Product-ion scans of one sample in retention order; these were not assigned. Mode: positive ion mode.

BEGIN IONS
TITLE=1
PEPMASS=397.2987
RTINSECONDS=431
93.0915 17
107.1105 24
119.1131 100
129.0900 16
132.1267 15
135.1103 34
136.1151 16
145.1491 16
149.1256 20
171.1628 15
176.0750 14
227.1526 14
295.2437 17
323.2779 15
END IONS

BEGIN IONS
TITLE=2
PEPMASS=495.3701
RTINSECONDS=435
131.0194 19
135.0131 63
144.1246 14
177.0337 23
209.0693 15
282.2430 15
361.0015 15
361.3570 22
383.3522 23
401.3663 56
402.3604 17
477.3482 21
493.4111 26
495.3670 100
END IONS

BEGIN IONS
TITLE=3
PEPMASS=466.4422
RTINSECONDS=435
99.0134 46
149.1669 34
157.9494 44
169.0736 36
171.1628 40
182.2075 38
199.0133 40
213.2194 38
294.3414 39
308.2049 36
333.3509 34
349.2166 35
463.4170 100
464.4162 75
END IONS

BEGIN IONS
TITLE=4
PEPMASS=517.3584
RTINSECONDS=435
149.0964 27
157.0034 27
215.0544 28
231.0874 27
235.1885 33
237.1609 27
293.1951 28
355.2046 30
388.1206 26
401.0454 27
435.3812 29
445.5404 27
485.3225 29
517.3547 100
END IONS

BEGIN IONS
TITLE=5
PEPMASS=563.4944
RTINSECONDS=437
101.0339 4
116.0983 3
182.0956 4
198.0737 4
210.2218 4
263.2296 4
284.3369 4
293.2427 100
294.2450 20
295.2538 5
297.3091 4
325.2493 4
376.3569 4
561.5329 13
END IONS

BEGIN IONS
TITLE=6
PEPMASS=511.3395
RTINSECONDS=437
105.1382 30
149.1280 27
150.9810 41
171.0717 26
187.0105 26
191.1213 28
209.1035 26
243.0477 39
343.2778 100
347.8937 26
479.3058 49
497.3137 46
508.4600 28
508.6548 40
END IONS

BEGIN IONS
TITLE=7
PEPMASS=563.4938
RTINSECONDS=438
109.1307 5
215.0719 4
262.2198 4
262.9616 4
274.3339 5
291.2980 6
293.2439 100
293.3042 5
294.2430 18
294.2884 4
295.2493 11
390.2961 4
450.3429 4
561.5354 6
END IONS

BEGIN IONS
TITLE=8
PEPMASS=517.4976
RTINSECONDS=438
123.1511 27
153.0844 26
163.1167 29
164.9572 27
192.1546 28
195.0459 27
205.2103 35
232.1658 27
293.2436 29
390.2686 28
429.4555 25
461.4121 29
485.3252 50
517.4910 100
END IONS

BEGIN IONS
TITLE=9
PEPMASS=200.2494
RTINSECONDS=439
96.9682 40
101.9885 48
116.9621 46
120.9805 35
122.9832 41
138.9855 100
140.9941 45
141.0254 63
143.0156 54
156.9877 41
165.1286 46
175.0122 52
177.0112 53
182.1055 40
END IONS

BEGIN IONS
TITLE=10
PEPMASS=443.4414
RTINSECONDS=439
123.1444 12
165.1311 19
184.1256 17
194.1269 16
260.2124 15
261.2054 13
272.9477 14
305.2523 15
334.2782 13
376.4110 11
398.3394 12
405.3299 23
424.3626 11
443.4412 100
END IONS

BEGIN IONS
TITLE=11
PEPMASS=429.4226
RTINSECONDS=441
109.1271 11
119.1137 10
123.1065 10
135.1062 10
159.0018 10
191.2314 12
198.1774 10
205.9923 10
206.9819 13
236.1681 10
373.3188 10
385.2555 10
400.3282 10
429.4219 100
END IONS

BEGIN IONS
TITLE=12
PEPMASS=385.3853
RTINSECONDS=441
109.0903 15
134.1478 22
141.0892 20
158.9691 16
176.1437 19
182.2025 15
193.1104 15
198.1690 15
207.0289 17
211.1897 16
229.1609 17
267.1549 16
362.2695 14
385.3836 100
END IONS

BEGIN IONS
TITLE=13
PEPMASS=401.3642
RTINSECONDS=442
114.1165 45
123.0671 40
135.1125 45
148.1476 51
173.1843 42
197.0945 34
213.1264 35
235.1597 40
280.1769 53
290.2782 34
296.3700 37
316.2590 38
345.9695 36
399.4040 100
END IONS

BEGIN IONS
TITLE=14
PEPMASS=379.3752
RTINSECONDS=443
107.9860 73
121.1311 98
133.0894 71
149.1315 71
161.1865 71
182.1296 73
185.9912 73
189.1999 77
195.1572 100
209.2676 81
243.9207 74
257.9920 95
268.2655 84
299.3001 73
END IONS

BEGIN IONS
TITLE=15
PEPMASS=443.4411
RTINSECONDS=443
119.1159 32
155.0609 28
169.0729 26
169.1428 37
180.1179 25
187.2093 33
226.1906 29
279.2382 30
317.2545 30
332.2143 37
350.2514 26
355.3134 26
429.4169 27
443.4401 100
END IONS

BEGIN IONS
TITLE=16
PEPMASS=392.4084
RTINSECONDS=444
95.1053 55
107.1128 51
107.9942 47
109.1266 100
150.1238 47
185.1479 54
207.1280 49
233.9251 62
234.2023 51
262.2420 90
270.2284 49
276.2548 92
335.2652 55
386.8551 56
END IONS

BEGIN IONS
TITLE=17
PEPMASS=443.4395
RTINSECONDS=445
137.1662 20
163.2006 19
209.0631 25
216.1153 29
225.0306 25
227.1166 21
285.2371 21
313.3455 31
329.3472 27
332.9730 25
353.3202 25
441.3322 22
441.3782 28
443.4388 100
END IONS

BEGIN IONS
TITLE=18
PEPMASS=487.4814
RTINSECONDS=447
123.0671 23
195.1099 19
209.1352 21
214.9814 22
235.1902 19
261.2151 20
344.9300 22
348.2205 22
364.2498 19
371.2924 20
410.9457 23
415.0045 21
474.8933 23
487.4804 100
END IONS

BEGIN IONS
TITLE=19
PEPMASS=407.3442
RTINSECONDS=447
142.9823 48
166.1456 46
175.1571 44
179.1068 48
191.1130 47
195.1043 54
207.1509 45
219.2193 44
225.1262 47
274.2119 54
371.2656 51
373.2664 47
405.3480 100
405.3924 78
END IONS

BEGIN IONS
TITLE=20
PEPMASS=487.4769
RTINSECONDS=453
95.1170 18
117.1193 22
175.1755 21
205.1333 21
221.2131 18
235.2238 19
260.7360 20
325.2852 20
342.3398 21
348.0645 21
367.2914 20
376.2681 20
485.4922 19
487.4767 100
END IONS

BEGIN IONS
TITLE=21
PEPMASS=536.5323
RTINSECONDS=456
123.0649 40
126.1265 41
184.1186 80
210.9237 38
227.0026 40
260.1963 41
291.2285 47
376.4226 42
395.3853 38
424.3668 66
433.3609 38
466.3222 47
489.4474 41
536.5300 100
END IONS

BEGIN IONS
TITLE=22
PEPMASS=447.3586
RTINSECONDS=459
140.1758 64
173.1346 79
228.9892 75
235.1292 75
239.2092 67
253.9160 76
331.3080 76
362.3832 79
363.2628 67
399.3093 67
405.3780 64
444.4559 73
445.3967 91
445.4182 100
END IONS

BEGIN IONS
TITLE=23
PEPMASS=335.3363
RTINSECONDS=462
101.0839 16
111.1044 14
123.1113 16
123.1462 14
136.1447 13
137.1276 13
139.0234 13
139.0398 15
155.1402 17
177.1172 21
224.1831 100
225.1838 14
247.1801 15
269.2509 15
END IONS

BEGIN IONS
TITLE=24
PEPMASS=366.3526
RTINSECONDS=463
107.9674 18
111.0716 18
121.1290 29
128.0999 18
148.1483 31
154.0857 100
163.1955 18
170.1228 18
170.1539 18
172.1005 62
176.1497 36
206.1637 26
291.3066 18
346.9514 18
END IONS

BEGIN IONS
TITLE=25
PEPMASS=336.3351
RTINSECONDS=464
95.0762 4
109.1266 6
127.0424 4
137.1284 8
139.1446 4
152.1436 7
178.1757 4
194.1269 5
195.1320 13
206.1791 4
224.1817 100
225.1864 19
226.1727 4
336.3365 27
END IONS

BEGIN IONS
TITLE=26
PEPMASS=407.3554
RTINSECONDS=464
113.0232 70
137.0963 37
169.0637 68
170.1513 39
175.1018 42
181.0942 37
236.1834 39
243.1224 40
245.1502 46
247.1832 40
278.2313 40
317.3006 40
331.2283 41
405.3189 100
END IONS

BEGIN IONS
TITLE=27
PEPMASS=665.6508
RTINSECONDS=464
137.1779 28
151.1328 23
178.1757 28
288.2369 24
325.2586 24
325.3067 23
332.2543 23
341.2689 35
363.2704 22
365.2572 23
386.3585 100
387.3634 66
483.2887 24
663.5835 28
END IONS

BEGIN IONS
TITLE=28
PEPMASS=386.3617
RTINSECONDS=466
109.1328 49
121.0857 46
158.1346 52
211.1145 50
214.1680 50
218.9689 48
219.2340 54
234.2053 51
296.0034 54
327.2843 57
331.9387 49
341.2600 100
367.2419 54
369.2892 61
END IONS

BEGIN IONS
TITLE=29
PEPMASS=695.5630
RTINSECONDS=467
151.1401 15
168.1476 18
253.2124 15
308.9672 15
311.2596 15
333.3509 15
378.9447 15
387.3094 15
396.2684 19
441.9220 17
563.3138 16
632.6047 17
664.6095 15
695.5594 100
END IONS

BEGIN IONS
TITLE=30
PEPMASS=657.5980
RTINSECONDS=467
113.0876 23
263.1812 40
267.1876 73
323.2638 100
324.2657 37
374.3950 48
375.3974 27
403.3806 21
415.2768 47
434.2894 27
518.6659 23
527.4328 46
542.4873 21
583.4917 27
END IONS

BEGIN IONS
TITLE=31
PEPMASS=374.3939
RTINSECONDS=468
88.0158 28
110.1311 22
157.0900 22
159.0344 26
178.1093 27
209.1842 23
224.1775 27
233.1404 26
269.3293 27
320.8596 23
323.7720 22
351.1983 24
358.3014 24
374.3906 100
END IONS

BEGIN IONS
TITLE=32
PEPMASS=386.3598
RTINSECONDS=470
111.1130 100
123.0782 66
149.1669 68
164.0994 69
177.2020 68
180.1927 71
219.2252 69
226.2086 83
229.1760 66
231.1994 69
232.0839 73
243.1628 71
267.2363 85
277.2494 73
END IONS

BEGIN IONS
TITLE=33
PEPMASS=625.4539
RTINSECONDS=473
145.0844 19
173.1634 20
188.1938 24
203.1312 21
333.1873 24
363.3463 21
452.1150 20
511.6769 19
552.4016 20
552.5848 21
565.4209 26
566.4204 31
567.4456 19
625.4597 100
END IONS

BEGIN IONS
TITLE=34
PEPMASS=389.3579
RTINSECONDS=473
136.1034 22
136.9681 25
149.0600 51
171.0691 21
182.0303 22
277.2195 25
300.0064 26
331.2392 29
343.2836 100
345.2829 23
352.3220 22
373.2933 24
387.3877 27
389.3541 66
END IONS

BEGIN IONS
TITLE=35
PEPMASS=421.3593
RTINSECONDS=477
125.0887 24
135.0773 39
153.0904 100
154.0954 25
155.1080 26
171.1096 41
225.2576 26
252.0734 25
278.2578 28
321.3269 26
343.2754 26
419.3759 33
419.4051 33
421.3577 46
END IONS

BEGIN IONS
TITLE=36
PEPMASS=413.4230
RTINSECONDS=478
105.1015 44
111.1486 41
122.0997 44
134.1271 38
189.1452 38
255.1481 39
261.2537 39
291.1844 40
294.3585 44
295.2642 76
314.2834 42
365.7177 41
411.3067 42
413.4225 100
END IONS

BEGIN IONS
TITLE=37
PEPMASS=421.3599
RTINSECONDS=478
72.0050 33
123.0694 47
153.0903 100
161.1701 30
164.1257 28
171.1057 30
227.1856 38
237.2307 28
241.2113 33
309.1982 30
333.2382 40
370.3189 30
419.3469 44
419.3848 92
END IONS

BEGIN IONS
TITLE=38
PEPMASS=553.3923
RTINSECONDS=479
225.1590 10
234.1810 19
275.1984 16
302.2031 11
302.2723 12
315.2581 11
331.2464 11
370.3036 13
419.2953 10
440.2791 11
467.3974 11
551.4390 12
551.4865 13
553.3919 100
END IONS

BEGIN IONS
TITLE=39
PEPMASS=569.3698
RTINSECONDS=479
155.1402 34
158.9993 30
166.2046 34
217.1671 31
239.1872 33
265.1708 33
287.1633 33
310.1614 32
345.9992 42
349.2769 33
353.2940 32
460.9051 32
530.7390 40
569.3682 100
END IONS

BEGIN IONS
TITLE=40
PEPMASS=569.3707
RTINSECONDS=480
135.1248 33
149.1767 40
195.1377 35
207.1523 31
221.2812 38
253.1522 30
302.2170 30
335.2964 33
383.2310 33
390.9689 32
462.3420 33
481.5239 42
566.5482 30
569.3678 100
END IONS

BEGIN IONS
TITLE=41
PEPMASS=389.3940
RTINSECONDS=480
131.0354 41
149.0623 44
177.1252 39
193.1215 48
243.9145 41
272.1197 41
283.2740 43
313.2574 45
319.3817 43
325.2457 41
343.2769 100
344.2908 47
360.2833 49
389.3981 61
END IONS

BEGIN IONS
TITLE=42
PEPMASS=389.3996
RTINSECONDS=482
109.0871 45
120.1151 44
133.1195 41
165.1797 40
175.1255 44
223.1148 37
247.1488 42
277.2129 45
278.1678 44
342.2735 40
343.2778 100
362.2847 39
362.3529 37
387.3330 37
END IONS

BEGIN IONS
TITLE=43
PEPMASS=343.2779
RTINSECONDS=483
103.0768 58
105.0322 62
107.1128 57
109.1349 57
110.9976 58
111.1088 63
137.1289 68
139.1056 59
153.0598 68
210.1093 62
249.1713 100
255.1831 62
291.9219 67
322.3088 58
END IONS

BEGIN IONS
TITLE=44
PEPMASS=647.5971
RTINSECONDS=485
161.1373 16
215.8959 16
327.2872 22
331.3660 16
331.7791 19
333.3291 23
333.3531 17
335.3006 100
343.1173 15
343.2753 68
344.2811 39
361.2820 39
361.3046 24
376.4052 17
END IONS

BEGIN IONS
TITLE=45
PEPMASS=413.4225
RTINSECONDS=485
153.0893 46
161.1070 12
163.1523 11
164.1861 11
210.1497 12
263.8500 15
274.9640 13
275.1488 13
325.3139 11
327.2879 15
328.1743 13
373.2818 13
400.3044 11
413.4225 100
END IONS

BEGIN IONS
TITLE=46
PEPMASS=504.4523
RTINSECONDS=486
104.9893 60
165.1295 100
179.1415 52
235.1872 54
236.1773 74
238.2312 56
275.2050 57
281.2007 59
332.2579 56
392.3046 61
443.4464 76
444.4141 54
444.4459 58
504.4542 87
END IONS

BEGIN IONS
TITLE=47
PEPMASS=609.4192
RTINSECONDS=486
167.1451 27
177.2099 28
215.1391 28
235.2055 25
237.1725 26
259.2052 30
269.1954 30
330.6598 25
331.2210 32
347.3779 26
550.4056 27
592.4158 34
607.5283 25
609.4191 100
END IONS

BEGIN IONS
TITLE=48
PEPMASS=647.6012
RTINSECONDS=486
117.1150 21
158.1170 20
252.1872 21
287.2881 22
289.0180 21
300.2961 22
307.2238 27
333.3514 23
335.3014 100
337.1703 25
351.3139 23
361.2776 31
363.0314 21
376.9712 20
END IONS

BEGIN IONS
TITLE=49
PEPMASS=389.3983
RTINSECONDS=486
139.1032 100
145.0556 86
159.1563 75
181.1505 95
189.1315 77
219.2163 81
223.1118 81
244.9508 77
279.3047 77
309.2367 86
327.3203 84
333.3654 77
387.3172 98
387.3486 81
END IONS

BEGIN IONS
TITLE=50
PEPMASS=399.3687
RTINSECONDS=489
95.1112 9
121.1295 10
125.0892 10
126.0997 13
135.1109 12
149.1669 11
153.0908 100
154.0997 11
173.1215 18
213.1235 9
227.1855 10
228.1918 9
296.3665 11
397.3922 13
END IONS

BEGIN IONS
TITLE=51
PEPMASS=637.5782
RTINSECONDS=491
117.0999 14
117.1207 15
245.2001 15
298.9352 16
334.2491 14
348.2985 15
350.4341 15
385.1970 14
470.4405 15
543.3593 14
545.5023 17
635.4032 19
635.5971 22
637.5773 100
END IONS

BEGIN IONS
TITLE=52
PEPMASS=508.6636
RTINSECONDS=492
193.1796 21
228.1346 22
228.2549 23
236.1956 23
243.7405 24
248.1807 20
288.9910 20
328.2609 23
393.3497 22
395.2627 23
417.3598 21
505.4695 29
506.4493 45
508.6658 100
END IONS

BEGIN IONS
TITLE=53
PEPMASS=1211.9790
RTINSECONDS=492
342.9698 30
376.4149 37
436.3911 16
465.4544 17
552.9686 15
553.3860 100
553.4601 18
554.3943 50
569.3628 18
583.4600 34
696.8312 15
702.0058 20
721.9966 15
1087.8572 16
END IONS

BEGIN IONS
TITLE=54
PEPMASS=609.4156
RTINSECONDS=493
205.2360 21
289.2820 21
335.3053 27
356.2296 23
416.4291 20
442.4118 22
531.3720 23
532.3720 24
549.3938 26
559.3761 20
591.4012 57
592.4003 42
607.4803 20
609.4200 100
END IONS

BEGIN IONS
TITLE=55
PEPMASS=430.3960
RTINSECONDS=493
203.1539 37
214.2321 37
241.1804 35
244.0948 44
264.1670 36
275.1158 36
311.3660 82
318.2422 100
332.3450 37
346.2955 36
363.3046 36
375.3267 38
428.4571 36
430.4007 49
END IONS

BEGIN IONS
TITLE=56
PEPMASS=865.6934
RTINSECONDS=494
159.0018 11
211.2187 12
227.0146 13
343.2316 15
352.2734 19
376.4033 11
417.5143 13
473.4458 12
495.1889 14
516.4414 12
553.3903 100
554.3926 40
593.6149 12
679.4235 14
END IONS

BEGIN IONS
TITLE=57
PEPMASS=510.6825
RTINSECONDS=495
137.8828 19
139.1126 24
164.1122 19
165.0877 20
181.0811 18
248.1902 18
250.1557 19
267.2949 19
317.2935 18
381.3470 18
478.9011 19
492.6754 27
508.6686 100
510.6833 75
END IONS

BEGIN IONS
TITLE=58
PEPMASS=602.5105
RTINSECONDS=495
292.2238 70
300.1754 43
303.1971 45
326.2732 43
335.2962 75
335.3822 46
349.2762 51
351.2245 45
483.3632 46
543.4912 83
545.5004 50
599.5581 64
602.5025 70
602.5109 100
END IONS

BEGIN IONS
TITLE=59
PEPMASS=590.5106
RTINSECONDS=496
262.2005 42
277.2431 78
281.2475 46
289.2854 35
293.1986 34
294.2546 38
345.2739 35
441.4410 35
490.3991 38
525.4286 39
533.3819 58
587.5746 38
588.4908 43
590.5191 100
END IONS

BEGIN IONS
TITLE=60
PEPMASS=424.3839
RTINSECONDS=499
107.1128 82
123.0716 89
135.1502 81
162.1698 84
163.2057 84
165.1184 91
191.1846 86
208.1807 82
211.1521 91
238.1667 82
313.2751 100
333.3437 84
421.3257 96
422.3969 82
END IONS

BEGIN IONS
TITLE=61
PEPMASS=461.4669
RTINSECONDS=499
135.0369 69
138.1658 52
157.1200 63
216.0685 58
315.3005 54
347.2666 76
373.4276 72
404.3447 62
411.2381 54
420.9091 60
443.4516 100
459.4232 66
459.4572 76
461.4725 76
END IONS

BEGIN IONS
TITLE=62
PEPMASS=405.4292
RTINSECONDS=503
134.1248 38
136.1169 26
148.1428 26
150.1256 44
158.0970 27
164.1434 32
178.1588 35
192.1777 37
250.2352 100
261.1733 29
266.2384 27
326.1546 28
403.2808 26
403.4127 54
END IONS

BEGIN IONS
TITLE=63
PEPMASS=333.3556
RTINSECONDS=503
131.1151 85
133.1331 67
142.0556 84
155.0758 79
157.0601 66
163.1803 85
215.1274 89
233.1404 66
241.2577 66
242.1489 72
249.1461 93
295.2779 82
313.2812 100
331.2888 70
END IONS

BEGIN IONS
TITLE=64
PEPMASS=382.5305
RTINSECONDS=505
139.1103 37
141.1437 56
151.0398 44
151.1817 49
163.1447 44
196.1902 36
211.1898 36
236.1284 36
267.0704 37
290.9297 42
295.2552 38
313.2756 100
323.3066 38
342.3546 37
END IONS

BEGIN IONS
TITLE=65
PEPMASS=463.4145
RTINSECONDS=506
187.1576 26
190.1649 39
191.1516 26
238.2312 28
247.1927 26
287.0756 25
305.2384 26
351.2632 50
371.3347 25
406.3926 26
461.4192 32
461.4527 54
461.4829 37
463.4137 100
END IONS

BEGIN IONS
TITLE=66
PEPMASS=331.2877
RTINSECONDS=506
91.0784 36
109.1266 38
109.1412 33
121.1295 33
123.1511 36
133.1308 32
152.1181 33
173.0874 36
199.1650 35
263.2135 33
264.8501 36
284.2195 35
317.3361 34
331.2879 100
END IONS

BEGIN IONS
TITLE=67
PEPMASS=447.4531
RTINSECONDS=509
132.1382 50
181.1639 51
185.1561 54
243.2746 54
295.2599 69
295.2688 65
313.2871 68
359.3734 52
366.2394 52
391.3054 73
445.3949 98
445.4296 86
445.4372 75
447.4552 100
END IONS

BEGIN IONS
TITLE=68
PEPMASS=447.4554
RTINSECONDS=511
126.9752 43
127.0716 42
143.1180 41
173.0455 42
199.1060 41
217.2228 46
225.1800 40
233.1678 45
277.1765 41
305.2489 40
391.6698 50
445.3621 56
445.3899 64
447.4576 100
END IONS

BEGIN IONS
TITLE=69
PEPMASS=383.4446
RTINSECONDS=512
99.0643 35
104.9648 41
109.1285 100
121.0923 35
121.1273 42
124.1495 45
156.1012 43
173.0534 38
177.0907 38
191.0360 35
197.0973 35
283.2304 43
333.3255 38
342.9772 38
END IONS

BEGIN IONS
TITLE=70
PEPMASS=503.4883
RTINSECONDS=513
123.0627 58
214.1738 70
233.2529 58
247.1833 59
335.2652 77
337.3531 60
341.1770 60
394.3451 59
417.3720 58
441.4661 90
457.3894 83
469.5171 60
501.4885 71
503.4866 100
END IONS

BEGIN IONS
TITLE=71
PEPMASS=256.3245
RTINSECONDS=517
97.0995 76
100.9979 82
133.1147 82
140.9498 82
156.1285 95
161.1297 75
174.0945 85
177.1729 75
182.2291 84
185.1588 80
193.0800 100
197.2510 89
201.1701 73
222.1852 76
END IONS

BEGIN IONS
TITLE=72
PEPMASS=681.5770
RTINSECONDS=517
137.1196 13
237.2215 13
257.1902 15
265.1546 18
272.9938 15
281.2809 16
307.2238 18
325.3858 14
362.9556 13
377.2896 14
507.4355 14
511.2763 13
679.6346 21
681.5788 100
END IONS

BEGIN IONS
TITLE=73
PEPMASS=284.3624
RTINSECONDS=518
74.9170 50
88.1130 47
102.1122 100
114.1166 43
116.1339 65
121.1327 42
130.1492 42
133.9911 47
169.1403 39
175.1150 42
182.1458 42
185.1534 38
200.2536 67
208.1606 37
END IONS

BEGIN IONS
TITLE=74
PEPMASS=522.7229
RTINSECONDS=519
159.1550 18
173.1870 19
192.1887 17
221.2486 17
246.1298 18
252.9369 15
319.1932 16
361.2550 16
444.4656 17
461.3368 15
480.3789 16
507.6507 16
520.4728 16
522.7255 100
END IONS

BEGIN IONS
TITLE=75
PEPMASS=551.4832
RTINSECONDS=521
121.0572 27
124.1271 28
125.0558 34
192.1345 29
203.2362 30
227.0866 26
233.2894 28
251.1515 25
317.3290 26
320.0152 31
335.2251 30
549.3743 26
549.4725 62
551.4792 100
END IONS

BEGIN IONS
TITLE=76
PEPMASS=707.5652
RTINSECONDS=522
113.0855 36
135.0369 48
227.0031 41
228.2279 38
252.2062 36
313.3420 38
321.2127 51
375.3036 39
482.9650 52
535.4589 37
557.2737 38
564.0275 42
619.6356 40
707.5645 100
END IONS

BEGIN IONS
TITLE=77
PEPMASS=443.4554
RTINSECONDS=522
124.1116 33
135.0862 37
141.0609 26
169.1325 25
203.2362 33
274.7429 30
295.1890 25
349.8344 28
374.3170 23
375.4539 24
383.3631 25
387.3564 30
441.4634 69
443.4582 100
END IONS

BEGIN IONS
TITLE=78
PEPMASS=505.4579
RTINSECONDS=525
111.1361 37
181.1210 28
283.3376 30
289.3227 29
295.2950 30
312.7363 37
332.3160 28
347.3371 32
361.3583 54
445.4702 60
503.4364 42
503.4554 33
503.4816 100
503.5199 73
END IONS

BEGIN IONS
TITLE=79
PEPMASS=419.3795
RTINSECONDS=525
164.1581 54
181.1291 66
189.1726 57
193.1243 100
235.2300 66
263.2200 59
284.7600 66
288.2980 58
311.9272 63
317.3042 59
361.3155 67
401.4021 95
417.2692 66
417.4028 71
END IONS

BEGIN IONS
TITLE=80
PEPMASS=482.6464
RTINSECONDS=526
107.1046 65
109.1370 65
135.1387 65
165.1593 68
208.9827 71
236.2140 77
242.1675 65
319.2999 80
324.2844 67
324.3991 70
347.3260 71
353.7020 100
449.3594 80
467.3889 68
END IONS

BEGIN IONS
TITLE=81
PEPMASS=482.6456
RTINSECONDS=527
95.1073 82
141.1602 100
147.1174 75
151.1912 77
152.1795 75
153.1952 89
155.1799 89
205.2445 77
224.7799 96
260.1614 77
271.2765 79
335.3418 75
365.2294 77
368.1235 79
END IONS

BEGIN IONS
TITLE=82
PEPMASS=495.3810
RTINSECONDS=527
107.1067 26
111.0689 27
119.1116 30
151.1940 25
247.1801 24
249.1807 24
256.3195 23
320.1541 24
381.2654 29
453.3470 28
490.2801 24
492.4597 25
493.3972 33
495.3850 100
END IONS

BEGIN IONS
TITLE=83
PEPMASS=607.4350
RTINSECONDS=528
125.1649 31
207.0908 29
252.2125 28
277.2163 43
308.2679 29
321.3127 27
322.2124 38
447.4921 30
475.4575 27
496.4121 28
604.6340 36
605.5256 33
605.6078 35
607.4383 100
END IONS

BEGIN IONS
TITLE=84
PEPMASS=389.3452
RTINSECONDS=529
109.1308 20
123.1100 32
128.9837 30
149.0576 25
149.0989 23
149.1694 22
235.1810 20
244.2597 19
249.1664 19
272.2018 20
330.2907 21
331.3008 24
387.3410 25
389.3434 100
END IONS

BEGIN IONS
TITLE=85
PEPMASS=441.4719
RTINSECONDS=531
107.9860 24
109.0902 39
109.1264 36
135.1502 24
141.0952 26
153.1534 25
165.2105 24
178.1518 31
181.0932 100
205.2445 27
277.2395 24
308.2329 24
341.0998 24
441.4728 87
END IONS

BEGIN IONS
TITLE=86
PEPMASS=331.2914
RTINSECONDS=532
102.0910 33
107.1128 21
147.0498 24
149.0236 31
191.0113 22
198.1634 23
203.1057 24
229.1791 23
235.2086 26
253.2029 26
273.2209 25
275.2125 25
329.2750 29
331.2923 100
END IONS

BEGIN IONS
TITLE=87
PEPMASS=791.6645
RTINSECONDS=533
175.1782 15
187.1385 15
278.2313 17
304.9777 16
307.3041 13
312.1979 13
323.2530 16
348.3431 15
459.4192 14
489.3822 17
557.2408 15
789.6650 14
789.7143 16
791.6680 100
END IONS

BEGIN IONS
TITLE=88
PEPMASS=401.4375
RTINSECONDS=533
99.9325 78
109.0954 79
114.1293 76
159.1636 100
171.1602 70
185.1805 72
201.2039 73
213.1758 70
219.2576 79
259.1219 72
273.3222 70
332.2870 72
341.2698 82
387.3329 73
END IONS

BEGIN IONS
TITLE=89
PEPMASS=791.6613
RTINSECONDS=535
184.1178 16
201.1192 16
259.2276 14
263.2232 14
347.2295 15
349.4325 14
410.9596 15
412.4418 14
449.0134 15
482.6593 18
483.6652 18
489.3741 21
490.3576 18
791.6635 100
END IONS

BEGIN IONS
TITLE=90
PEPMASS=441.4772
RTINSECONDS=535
109.1005 34
110.1270 38
111.1445 27
123.1445 46
135.1479 43
149.1669 29
177.2020 27
181.0906 45
199.1875 28
222.9621 27
287.2982 48
321.1949 37
405.4753 47
441.4746 100
END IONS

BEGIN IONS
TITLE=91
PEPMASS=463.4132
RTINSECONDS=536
139.1384 23
151.1548 20
154.1576 19
236.2171 21
291.1980 19
320.9809 20
333.3546 19
337.2764 24
351.2668 32
405.2899 22
461.3866 27
461.4160 23
461.4324 22
463.4118 100
END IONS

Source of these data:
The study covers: Acropora, Porites
MS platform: maXis
Sample: extract: 70% methanol; setting: Malden island; transect sample: C; method: maXis qTOF positive mode; material: coral or algae tissue disc
Dataset: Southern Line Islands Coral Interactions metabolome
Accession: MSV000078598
